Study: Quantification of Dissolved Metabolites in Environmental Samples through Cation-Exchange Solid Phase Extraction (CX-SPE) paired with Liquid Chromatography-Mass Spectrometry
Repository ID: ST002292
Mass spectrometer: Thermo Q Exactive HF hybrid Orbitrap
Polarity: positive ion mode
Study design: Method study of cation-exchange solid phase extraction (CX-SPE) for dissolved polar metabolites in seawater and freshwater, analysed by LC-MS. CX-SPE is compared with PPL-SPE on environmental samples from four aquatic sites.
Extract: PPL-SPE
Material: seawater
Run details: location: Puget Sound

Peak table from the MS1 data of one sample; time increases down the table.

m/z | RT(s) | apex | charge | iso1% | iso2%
352.321 | 173 | 2.5e4 | - | - | -
708.511 | 173 | 2.3e4 | - | - | -
276.108 | 173 | 2.2e4 | - | - | -
279.950 | 173 | 2.0e4 | - | - | -
105.954 | 173 | 3.1e4 | - | - | -
164.107 | 173 | 2.4e4 | - | - | -
151.032 | 173 | 2.0e4 | - | - | -
168.065 | 173 | 1.8e4 | - | - | -
165.139 | 173 | 1.7e4 | - | - | -
126.055 | 174 | 6.7e4 | - | - | -
229.199 | 174 | 2.8e4 | - | - | -
663.453 | 174 | 2.0e4 | - | - | -
100.087 | 174 | 1.7e4 | - | - | -
250.128 | 174 | 1.7e4 | - | - | -
164.093 | 175 | 1.8e4 | - | - | -
61.061 | 176 | 1.9e4 | - | - | -
120.081 | 177 | 3.2e4 | - | - | -
195.076 | 177 | 2.4e4 | - | - | -
168.113 | 177 | 2.1e4 | - | - | -
326.159 | 177 | 2.0e4 | - | - | -
145.097 | 177 | 1.9e4 | - | - | -
112.062 | 178 | 7.7e4 | - | - | -
96.056 | 178 | 6.9e4 | - | - | -
97.040 | 178 | 4.6e4 | - | - | -
120.056 | 178 | 4.5e4 | - | - | -
82.066 | 178 | 2.3e4 | - | - | -
81.070 | 178 | 1.7e4 | - | - | -
69.045 | 179 | 1.4e5 | - | - | -
144.081 | 179 | 2.5e4 | - | - | -
70.041 | 179 | 2.4e4 | - | - | -
329.171 | 179 | 2.2e4 | - | - | -
218.103 | 179 | 1.9e4 | - | - | -
170.081 | 179 | 1.9e4 | - | - | -
224.100 | 180 | 2.8e4 | - | - | -
114.055 | 180 | 2.7e4 | - | - | -
150.091 | 180 | 2.1e4 | - | - | -
212.164 | 180 | 1.8e4 | - | - | -
179.118 | 181 | 2.4e4 | - | - | -
67.030 | 181 | 2.4e4 | - | - | -
94.046 | 181 | 2.4e4 | - | - | -
234.134 | 181 | 2.0e4 | - | - | -
85.040 | 181 | 1.9e4 | - | - | -
168.096 | 182 | 2.7e4 | - | - | -
97.051 | 182 | 2.1e4 | - | - | -
184.108 | 182 | 2.0e4 | - | - | -
141.066 | 183 | 3.1e4 | - | - | -
289.139 | 183 | 2.1e4 | - | - | -
139.098 | 183 | 2.0e4 | - | - | -
151.032 | 183 | 2.0e4 | - | - | -
406.204 | 183 | 1.8e4 | - | - | -
227.183 | 184 | 2.4e4 | - | - | -
108.045 | 184 | 2.2e4 | - | - | -
183.101 | 184 | 2.0e4 | - | - | -
512.504 | 184 | 2.0e4 | - | - | -
298.176 | 184 | 1.7e4 | - | - | -
167.093 | 185 | 4.8e4 | - | - | -
211.297 | 185 | 3.0e4 | - | - | -
212.897 | 185 | 2.9e4 | - | - | -
252.048 | 185 | 2.8e4 | - | - | -
105.070 | 185 | 2.6e4 | - | - | -
213.094 | 186 | 1.1e5 | - | - | -
429.278 | 186 | 5.1e4 | - | - | -
158.154 | 186 | 4.4e4 | - | - | -
298.186 | 186 | 3.3e4 | - | - | -
208.170 | 186 | 2.7e4 | - | - | -
293.150 | 186 | 2.4e4 | - | - | -
382.130 | 187 | 1.7e5 | - | - | -
153.066 | 187 | 5.4e4 | - | - | -
126.077 | 187 | 4.8e4 | - | - | -
284.197 | 187 | 4.5e4 | - | - | -
216.066 | 187 | 2.9e4 | - | - | -
226.122 | 187 | 2.5e4 | - | - | -
161.096 | 187 | 2.5e4 | - | - | -
219.134 | 187 | 2.3e4 | - | - | -
318.300 | 187 | 2.3e4 | - | - | -
386.180 | 187 | 2.2e4 | - | - | -
148.112 | 187 | 2.2e4 | - | - | -
262.129 | 187 | 2.0e4 | - | - | -
73.085 | 187 | 1.9e4 | - | - | -
152.107 | 187 | 1.8e4 | - | - | -
175.039 | 188 | 8.3e4 | - | - | -
313.996 | 188 | 5.7e4 | - | - | -
288.290 | 188 | 5.2e4 | - | - | -
186.221 | 188 | 4.3e4 | - | - | -
251.054 | 188 | 2.9e4 | - | - | -
154.050 | 188 | 2.6e4 | - | - | -
294.133 | 188 | 2.6e4 | - | - | -
149.060 | 188 | 2.4e4 | - | - | -
289.176 | 188 | 2.3e4 | - | - | -
127.050 | 188 | 2.2e4 | - | - | -
275.103 | 188 | 2.2e4 | - | - | -
158.096 | 189 | 3.0e4 | - | - | -
358.234 | 189 | 2.1e4 | - | - | -
253.128 | 190 | 7.7e4 | - | - | -
131.075 | 190 | 7.6e4 | - | - | -
299.160 | 190 | 2.5e4 | - | - | -
411.260 | 190 | 2.5e4 | - | - | -
331.201 | 190 | 2.3e4 | - | - | -
181.061 | 190 | 2.2e4 | - | - | -
290.160 | 190 | 2.2e4 | - | - | -
314.160 | 190 | 1.9e4 | - | - | -
294.952 | 190 | 5.2e4 | - | - | -
324.077 | 190 | 4.0e4 | - | - | -
578.274 | 190 | 3.0e4 | - | - | -
309.144 | 190 | 2.7e4 | - | - | -
318.155 | 190 | 2.7e4 | - | - | -
168.102 | 190 | 2.4e4 | - | - | -
195.088 | 190 | 2.4e4 | - | - | -
224.128 | 190 | 2.3e4 | - | - | -
255.134 | 190 | 2.2e4 | - | - | -
261.121 | 190 | 2.1e4 | - | - | -
180.159 | 190 | 2.0e4 | - | - | -
78.956 | 190 | 1.8e4 | - | - | -
80.948 | 192 | 5.3e4 | - | - | -
238.107 | 192 | 2.2e4 | - | - | -
224.100 | 192 | 2.1e4 | - | - | -
300.144 | 192 | 2.1e4 | - | - | -
148.097 | 192 | 1.9e4 | - | - | -
298.176 | 192 | 1.9e4 | - | - | -
131.162 | 192 | 2.9e4 | - | - | -
416.214 | 192 | 2.4e4 | - | - | -
236.081 | 193 | 3.4e4 | - | - | -
149.060 | 193 | 2.7e4 | - | - | -
164.107 | 193 | 2.1e4 | - | - | -
164.082 | 193 | 2.1e4 | - | - | -
218.211 | 193 | 1.9e4 | - | - | -
371.092 | 194 | 3.4e4 | - | - | -
93.034 | 194 | 3.0e4 | - | - | -
388.196 | 194 | 2.4e4 | - | - | -
167.118 | 194 | 2.0e4 | - | - | -
240.179 | 195 | 1.0e5 | - | - | -
141.139 | 195 | 3.1e4 | - | - | -
139.075 | 195 | 1.8e4 | - | - | -
313.142 | 195 | 1.8e4 | - | - | -
524.216 | 195 | 1.7e4 | - | - | -
126.077 | 196 | 4.9e4 | - | - | -
281.186 | 196 | 3.1e4 | - | - | -
121.076 | 196 | 2.1e4 | - | - | -
235.108 | 196 | 2.0e4 | - | - | -
102.055 | 196 | 1.8e4 | - | - | -
234.134 | 198 | 2.1e4 | - | - | -
179.126 | 198 | 2.0e4 | - | - | -
173.092 | 198 | 2.0e4 | - | - | -
226.211 | 198 | 1.7e4 | - | - | -
198.149 | 199 | 3.0e4 | - | - | -
176.092 | 199 | 2.6e4 | - | - | -
200.128 | 199 | 2.2e4 | - | - | -
145.076 | 199 | 2.1e4 | - | - | -
318.300 | 199 | 2.1e4 | - | - | -
172.153 | 199 | 2.0e4 | - | - | -
252.123 | 200 | 2.6e4 | - | - | -
312.144 | 200 | 2.5e4 | - | - | -
336.147 | 200 | 2.5e4 | - | - | -
119.086 | 200 | 2.4e4 | - | - | -
430.019 | 200 | 2.3e4 | - | - | -
297.144 | 200 | 2.0e4 | - | - | -
182.190 | 200 | 1.8e4 | - | - | -
139.050 | 201 | 1.8e5 | - | - | -
166.050 | 201 | 2.4e4 | - | - | -
204.124 | 201 | 2.3e4 | - | - | -
177.066 | 201 | 2.2e4 | - | - | -
144.102 | 202 | 2.5e4 | - | - | -
137.082 | 202 | 2.4e4 | - | - | -
245.078 | 202 | 2.0e4 | - | - | -
93.045 | 203 | 7.2e4 | - | - | -
133.063 | 203 | 5.6e4 | - | - | -
246.170 | 203 | 4.2e4 | - | - | -
447.161 | 203 | 2.7e4 | - | - | -
105.070 | 203 | 2.2e4 | - | - | -
135.080 | 203 | 2.2e4 | - | - | -
139.988 | 205 | 3.8e4 | - | - | -
212.164 | 205 | 1.9e4 | - | - | -
141.102 | 205 | 1.8e4 | - | - | -
262.165 | 206 | 2.2e4 | - | - | -
238.108 | 206 | 1.8e4 | - | - | -
109.065 | 206 | 1.8e4 | - | - | -
432.238 | 207 | 5.7e4 | - | - | -
460.270 | 207 | 5.2e4 | - | - | -
138.969 | 207 | 3.2e4 | - | - | -
222.112 | 207 | 3.0e4 | - | - | -
113.060 | 207 | 2.2e4 | - | - | -
358.233 | 207 | 2.1e4 | - | - | -
100.087 | 207 | 2.1e4 | - | - | -
150.112 | 208 | 7.7e4 | - | - | -
144.138 | 208 | 7.7e4 | - | - | -
251.991 | 208 | 6.2e4 | - | - | -
131.162 | 208 | 2.4e4 | - | - | -
289.176 | 208 | 2.4e4 | - | - | -
61.048 | 208 | 2.3e4 | - | - | -
280.121 | 208 | 2.1e4 | - | - | -
145.097 | 208 | 2.1e4 | - | - | -
124.112 | 209 | 2.7e4 | - | - | -
203.139 | 209 | 2.4e4 | - | - | -
218.211 | 209 | 1.8e4 | - | - | -
410.182 | 210 | 3.0e4 | - | - | -
262.144 | 210 | 3.0e4 | - | - | -
247.166 | 210 | 2.3e4 | - | - | -
151.032 | 210 | 2.0e4 | - | - | -
300.144 | 210 | 1.9e4 | - | - | -
227.616 | 210 | 1.8e4 | - | - | -
